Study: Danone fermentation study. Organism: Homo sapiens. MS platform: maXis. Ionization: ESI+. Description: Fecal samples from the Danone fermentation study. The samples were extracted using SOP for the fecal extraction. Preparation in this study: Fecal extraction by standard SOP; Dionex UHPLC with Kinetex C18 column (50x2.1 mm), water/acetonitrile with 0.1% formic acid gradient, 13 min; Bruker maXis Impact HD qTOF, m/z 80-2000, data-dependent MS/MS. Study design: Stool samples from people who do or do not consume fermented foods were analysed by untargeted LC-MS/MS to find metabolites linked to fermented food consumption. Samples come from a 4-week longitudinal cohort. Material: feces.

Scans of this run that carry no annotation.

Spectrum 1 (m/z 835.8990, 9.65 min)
mass:
99.118 117.133 157.184 175.195 235.250 337.228 365.272 380.400 783.489 784.508 832.006 833.405 833.917 835.892
INTENSITY:
14 19 11 10 12 10 10 10 15 10 12 27 35 100

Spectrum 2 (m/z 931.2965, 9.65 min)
mass:
87.060 447.377 563.485 621.534 679.588 737.645 795.693 853.748 907.795 908.289 928.317 928.821 929.340 931.298
INTENSITY:
11 6 7 9 9 9 10 9 9 7 35 36 79 100

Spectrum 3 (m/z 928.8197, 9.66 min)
mass:
87.060 117.113 505.429 563.485 621.535 679.589 737.637 795.689 853.750 907.784 908.293 926.340 926.844 928.821
INTENSITY:
38 23 31 25 26 25 35 34 28 26 22 21 25 100

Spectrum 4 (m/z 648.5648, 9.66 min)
mass:
99.099 101.116 117.114 175.164 234.888 267.229 337.168 338.171 339.179 438.356 505.426 563.486 646.572 648.570
INTENSITY:
3 3 3 3 2 3 100 16 2 2 2 2 3 39

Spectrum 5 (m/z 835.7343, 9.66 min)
mass:
87.059 117.115 172.104 177.156 215.188 337.175 783.015 783.693 784.019 795.699 833.260 833.742 833.788 835.740
INTENSITY:
11 16 6 6 6 18 8 9 10 6 18 9 9 100

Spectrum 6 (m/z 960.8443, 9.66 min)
mass:
87.060 331.283 337.155 563.496 792.748 854.758 931.822 932.325 957.380 957.848 958.373 958.868 959.338 960.850
INTENSITY:
5 3 8 4 4 3 5 4 4 10 18 24 5 100

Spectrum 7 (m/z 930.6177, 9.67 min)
mass:
87.045 117.093 563.376 621.417 679.456 737.510 795.545 853.588 907.617 908.119 927.189 928.143 928.646 930.624
INTENSITY:
10 5 6 5 3 5 4 4 5 5 3 29 31 100

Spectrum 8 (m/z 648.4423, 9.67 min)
mass:
115.075 117.092 175.130 186.127 267.178 337.105 338.109 389.253 505.329 645.550 646.420 646.768 646.928 648.443
INTENSITY:
2 4 4 2 3 100 13 4 3 3 3 3 2 51

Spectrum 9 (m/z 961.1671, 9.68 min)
mass:
81.029 87.046 99.082 175.132 313.202 337.103 737.500 957.188 957.676 958.192 958.692 959.186 959.663 961.171
INTENSITY:
3 3 2 2 3 5 4 4 6 14 10 10 24 100

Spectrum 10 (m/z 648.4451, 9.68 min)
mass:
81.032 117.091 186.124 233.176 247.834 267.175 313.201 325.220 337.104 338.109 409.263 563.380 646.440 648.445
INTENSITY:
3 6 5 4 3 4 3 3 100 20 3 4 9 87

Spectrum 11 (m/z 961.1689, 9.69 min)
mass:
101.097 117.091 337.109 338.109 505.345 563.392 737.518 957.183 957.689 958.193 958.686 959.189 959.658 961.170
INTENSITY:
4 5 3 2 3 3 3 4 6 24 17 8 26 100

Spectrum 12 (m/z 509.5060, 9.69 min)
mass:
142.940 160.947 226.218 253.268 254.249 255.253 271.271 281.296 282.280 283.280 299.307 310.313 507.326 509.508
INTENSITY:
50 10 10 12 100 8 16 15 94 28 14 7 7 86

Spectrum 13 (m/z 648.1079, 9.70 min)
mass:
81.032 87.044 115.074 117.091 175.132 233.174 247.830 273.187 337.106 338.106 447.295 525.351 646.445 648.110
INTENSITY:
2 3 2 11 4 3 3 2 70 6 3 3 4 100

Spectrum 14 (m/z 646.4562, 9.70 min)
mass:
99.081 117.090 175.131 186.126 215.147 233.174 247.828 267.174 305.876 337.105 389.250 505.334 563.377 646.463
INTENSITY:
19 23 14 20 18 17 17 16 13 100 16 15 15 17

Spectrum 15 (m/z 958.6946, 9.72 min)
mass:
115.075 117.095 302.205 447.294 563.376 621.420 622.420 679.455 737.504 738.501 795.538 853.578 956.223 958.696
INTENSITY:
15 24 18 26 21 25 15 16 42 20 24 25 19 100

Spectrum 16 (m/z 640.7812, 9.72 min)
mass:
117.093 175.134 233.175 247.830 267.178 273.185 325.194 389.251 438.286 447.294 525.356 638.091 638.425 638.763
INTENSITY:
75 51 28 29 45 29 32 26 27 29 28 100 43 42

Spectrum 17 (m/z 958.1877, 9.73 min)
mass:
87.044 117.091 157.120 175.133 389.250 447.296 505.337 621.423 679.460 737.505 795.551 955.722 956.214 958.191
INTENSITY:
10 15 13 12 12 16 12 14 16 17 16 10 9 100

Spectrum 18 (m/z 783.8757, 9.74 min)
mass:
87.044 99.079 117.090 200.124 215.151 233.179 313.197 351.244 445.233 781.210 781.542 781.885 782.222 783.872
INTENSITY:
20 7 10 7 6 6 6 6 9 14 23 16 21 100

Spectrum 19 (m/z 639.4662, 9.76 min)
mass:
99.081 117.090 233.177 247.828 248.161 267.177 305.872 371.240 380.244 409.267 447.293 467.305 496.332 505.329
INTENSITY:
54 100 48 56 43 48 45 39 41 75 61 46 39 49

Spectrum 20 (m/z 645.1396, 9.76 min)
mass:
99.081 117.091 186.124 215.146 247.832 267.178 273.186 389.251 438.285 447.293 467.310 505.336 563.380 621.416
INTENSITY:
56 93 63 73 96 90 59 96 60 73 100 95 74 58

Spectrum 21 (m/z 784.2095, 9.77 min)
mass:
81.030 87.044 99.082 175.134 200.122 233.178 325.220 337.107 781.227 781.539 781.876 782.227 782.554 784.208
INTENSITY:
18 17 13 8 8 8 9 8 8 33 43 31 20 100

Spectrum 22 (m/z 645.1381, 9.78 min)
mass:
81.032 117.091 186.126 244.166 247.831 267.179 286.860 305.875 380.247 389.251 447.296 505.340 563.377 621.418
INTENSITY:
57 80 69 68 64 66 53 60 54 73 100 63 62 74

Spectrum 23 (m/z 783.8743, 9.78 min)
mass:
87.044 117.088 447.301 467.309 496.329 583.391 622.413 737.501 780.233 780.522 781.525 781.887 782.218 783.873
INTENSITY:
12 6 7 7 12 9 6 6 9 5 9 16 26 100

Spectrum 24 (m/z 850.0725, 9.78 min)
mass:
99.081 264.193 805.552 807.992 826.553 827.069 846.914 847.099 847.254 847.590 847.683 847.720 848.112 850.076
INTENSITY:
7 6 6 7 11 9 6 23 7 42 10 7 13 100

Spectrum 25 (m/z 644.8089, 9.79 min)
mass:
81.031 99.081 117.090 186.123 247.830 267.177 273.185 305.872 380.247 389.253 447.296 467.307 505.337 563.377
INTENSITY:
80 63 100 79 88 75 74 70 64 74 82 72 66 69

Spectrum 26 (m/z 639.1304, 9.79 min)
mass:
99.079 117.091 186.124 233.174 244.167 247.829 267.180 380.249 389.249 409.270 438.287 447.290 467.310 505.330
INTENSITY:
50 100 58 58 51 90 91 84 61 91 64 90 64 57

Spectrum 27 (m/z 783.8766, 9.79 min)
mass:
87.046 365.135 447.295 563.378 699.473 780.237 780.541 781.061 781.199 781.544 781.627 781.890 782.216 783.874
INTENSITY:
8 4 6 5 5 5 5 4 8 10 4 12 16 100

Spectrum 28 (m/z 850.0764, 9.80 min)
mass:
99.081 115.077 337.103 365.136 826.546 826.588 827.070 845.580 846.575 847.092 847.599 848.103 848.188 850.080
INTENSITY:
13 6 12 9 6 15 8 7 9 41 35 41 8 100

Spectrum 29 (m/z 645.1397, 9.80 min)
mass:
81.031 99.079 117.091 186.124 233.175 244.167 247.830 267.176 305.873 389.251 438.290 447.293 505.335 621.418
INTENSITY:
67 70 55 100 48 65 81 73 68 60 54 64 59 66

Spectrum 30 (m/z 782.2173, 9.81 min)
mass:
87.044 99.080 117.090 175.132 215.141 244.163 525.344 554.372 737.503 779.508 780.228 780.526 780.562 782.217
INTENSITY:
33 38 54 43 24 33 18 37 26 36 19 22 20 100

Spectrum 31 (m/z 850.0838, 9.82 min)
mass:
87.043 142.938 235.161 365.134 805.550 826.577 827.048 827.078 827.569 847.098 847.607 847.917 848.117 850.075
INTENSITY:
7 5 5 9 6 10 5 6 8 28 20 5 4 100

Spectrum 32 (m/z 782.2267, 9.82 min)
mass:
87.046 99.079 117.090 215.143 233.174 344.904 467.815 554.376 568.364 621.425 737.491 778.523 779.514 782.223
INTENSITY:
57 34 20 36 44 20 27 23 20 23 26 28 35 100

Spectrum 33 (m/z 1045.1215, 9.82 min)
mass:
337.106 959.145 959.641 960.140 960.551 960.672 961.084 961.166 961.663 962.169 962.671 963.169 963.674 1041.149
INTENSITY:
4 4 11 16 5 88 6 100 65 27 12 8 3 5

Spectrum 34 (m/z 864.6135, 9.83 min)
mass:
117.090 157.124 206.137 233.176 365.138 786.540 817.566 860.582 860.633 860.922 861.574 861.626 862.114 862.625
INTENSITY:
26 36 26 31 29 28 26 67 39 58 49 30 32 100

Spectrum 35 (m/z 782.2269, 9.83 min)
mass:
87.044 99.080 117.093 175.135 233.171 525.356 554.873 621.418 679.462 737.503 779.523 779.892 780.539 782.226
INTENSITY:
26 30 24 20 20 21 17 14 18 17 35 20 21 100

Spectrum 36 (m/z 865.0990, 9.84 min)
mass:
87.043 159.140 215.155 337.107 819.562 849.589 860.919 861.238 861.595 862.120 862.623 862.726 863.570 865.102
INTENSITY:
14 9 8 15 9 8 27 27 13 18 17 9 28 100

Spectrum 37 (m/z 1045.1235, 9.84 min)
mass:
304.244 959.626 960.132 960.568 960.657 961.073 961.165 961.426 961.674 962.172 962.670 963.172 1040.610 1041.124
INTENSITY:
4 13 20 4 100 4 100 4 72 27 10 5 5 5

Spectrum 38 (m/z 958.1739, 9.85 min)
mass:
87.043 117.092 447.288 505.333 563.380 621.417 679.459 737.503 795.548 853.585 911.637 936.638 955.705 958.184
INTENSITY:
33 17 18 20 21 25 30 33 29 20 17 16 14 100

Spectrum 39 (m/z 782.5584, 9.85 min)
mass:
87.044 117.094 273.187 371.237 409.269 447.292 525.850 612.419 720.480 737.502 779.510 780.511 780.560 782.563
INTENSITY:
100 69 37 45 87 51 37 38 37 60 55 43 52 80

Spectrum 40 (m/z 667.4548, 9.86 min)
mass:
87.044 117.092 175.134 267.185 325.202 365.135 389.258 648.107 648.436 648.767 649.118 664.475 665.461 667.450
INTENSITY:
32 19 28 17 19 16 14 25 36 35 19 12 17 100

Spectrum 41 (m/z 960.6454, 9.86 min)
mass:
87.044 447.293 505.336 563.381 621.419 679.457 737.501 795.545 853.575 936.637 957.162 957.666 958.186 958.691
INTENSITY:
12 14 10 11 11 10 12 9 10 10 40 43 90 100

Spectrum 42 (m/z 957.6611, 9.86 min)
mass:
87.044 117.090 175.134 447.292 505.332 563.378 621.422 679.461 737.505 795.557 853.588 936.643 937.135 957.663
INTENSITY:
92 46 39 36 37 50 59 62 54 35 47 28 33 100

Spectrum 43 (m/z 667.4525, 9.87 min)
mass:
81.032 115.075 117.094 215.146 233.177 244.174 267.174 387.237 648.457 660.471 664.469 665.478 665.792 667.452
INTENSITY:
6 9 6 6 9 7 6 7 7 7 7 12 7 100

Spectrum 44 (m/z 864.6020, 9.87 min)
mass:
87.043 157.121 233.172 784.191 860.250 860.592 860.912 861.252 861.588 861.645 862.108 862.630 862.695 864.600
INTENSITY:
5 6 9 4 7 11 17 12 7 5 15 16 4 100

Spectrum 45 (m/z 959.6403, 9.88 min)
mass:
87.045 117.091 505.335 563.380 621.424 679.461 737.507 795.545 936.640 937.138 937.651 957.170 957.672 959.647
INTENSITY:
8 8 5 8 8 7 8 7 5 7 6 23 31 100

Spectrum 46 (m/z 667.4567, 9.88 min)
mass:
81.031 157.120 175.132 233.179 244.168 325.202 365.136 648.104 648.440 648.784 664.460 665.134 665.461 667.456
INTENSITY:
8 7 7 6 6 7 12 6 9 6 7 6 5 100

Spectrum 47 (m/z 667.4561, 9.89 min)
mass:
117.093 175.134 186.121 267.178 325.219 331.218 365.137 438.281 447.291 525.351 621.430 664.461 665.458 667.455
INTENSITY:
6 9 4 5 3 3 6 3 3 3 4 6 5 100

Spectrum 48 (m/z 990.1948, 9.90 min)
mass:
81.033 737.513 795.547 959.654 960.147 960.669 961.167 969.687 986.701 987.209 987.710 988.219 988.676 990.191
INTENSITY:
3 4 4 3 4 7 9 4 8 17 13 12 37 100

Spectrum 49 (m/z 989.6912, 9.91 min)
mass:
313.202 337.104 505.332 621.422 959.639 960.156 960.667 961.157 961.678 986.197 986.712 987.208 987.713 989.688
INTENSITY:
2 5 3 2 4 3 4 3 3 5 4 13 11 100

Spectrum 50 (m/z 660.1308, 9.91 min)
mass:
117.092 133.101 244.165 247.835 267.182 273.185 305.880 438.296 445.286 553.374 657.442 657.777 658.114 658.454
INTENSITY:
36 21 20 29 60 19 22 43 20 22 94 100 66 73

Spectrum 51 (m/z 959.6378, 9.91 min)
mass:
87.044 389.253 505.339 679.459 737.502 795.545 854.594 911.605 913.643 936.641 937.135 957.163 957.672 959.638
INTENSITY:
10 5 8 9 9 8 4 5 4 16 8 21 34 100

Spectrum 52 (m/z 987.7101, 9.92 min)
mass:
116.081 233.174 337.101 338.106 389.246 563.376 793.516 795.544 853.588 902.098 960.666 984.740 986.191 987.719
INTENSITY:
23 21 35 21 20 30 21 22 20 37 37 32 55 100

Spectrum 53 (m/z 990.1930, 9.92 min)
mass:
115.078 621.420 622.435 679.461 737.520 961.181 969.674 986.209 986.705 987.224 987.719 988.223 988.675 990.192
INTENSITY:
3 3 2 3 3 2 2 3 3 13 14 9 28 100

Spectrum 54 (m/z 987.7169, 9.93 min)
mass:
101.095 117.090 123.831 175.133 337.101 447.291 563.374 621.422 679.460 737.516 901.586 961.157 986.200 987.716
INTENSITY:
14 27 16 16 22 20 14 16 16 18 14 16 23 100

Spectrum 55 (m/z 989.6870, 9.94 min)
mass:
117.091 175.132 337.109 563.375 679.460 795.534 853.581 911.627 960.672 986.213 986.695 987.210 987.710 989.688
INTENSITY:
2 3 2 2 2 2 2 2 2 3 5 17 21 100

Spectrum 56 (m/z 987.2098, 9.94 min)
mass:
87.043 117.090 157.108 175.131 233.178 313.202 619.405 679.462 737.506 738.503 795.543 853.591 983.135 987.213
INTENSITY:
19 45 17 22 19 21 17 21 32 22 24 36 18 100

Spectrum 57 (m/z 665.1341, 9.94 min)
mass:
87.044 99.079 117.090 175.134 186.126 233.175 247.829 267.180 305.873 325.221 380.247 409.269 447.294 663.461
INTENSITY:
65 69 100 74 65 66 60 65 78 59 64 61 75 73

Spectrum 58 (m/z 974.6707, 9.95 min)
mass:
81.032 117.090 157.121 175.136 206.153 302.204 360.751 621.407 951.671 952.165 970.680 972.188 972.689 974.663
INTENSITY:
9 10 9 13 9 12 9 10 9 12 9 17 29 100

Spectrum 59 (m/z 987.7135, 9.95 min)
mass:
99.084 117.091 337.103 447.302 505.336 563.374 621.425 679.461 737.498 795.545 984.750 985.223 986.186 987.715
INTENSITY:
9 13 9 13 9 14 23 15 12 20 14 12 18 100

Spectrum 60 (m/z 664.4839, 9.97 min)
mass:
87.045 117.091 157.120 175.133 247.838 267.179 286.860 305.871 306.205 325.219 389.254 409.264 447.293 621.420
INTENSITY:
44 100 47 45 41 68 37 40 37 45 80 39 37 69
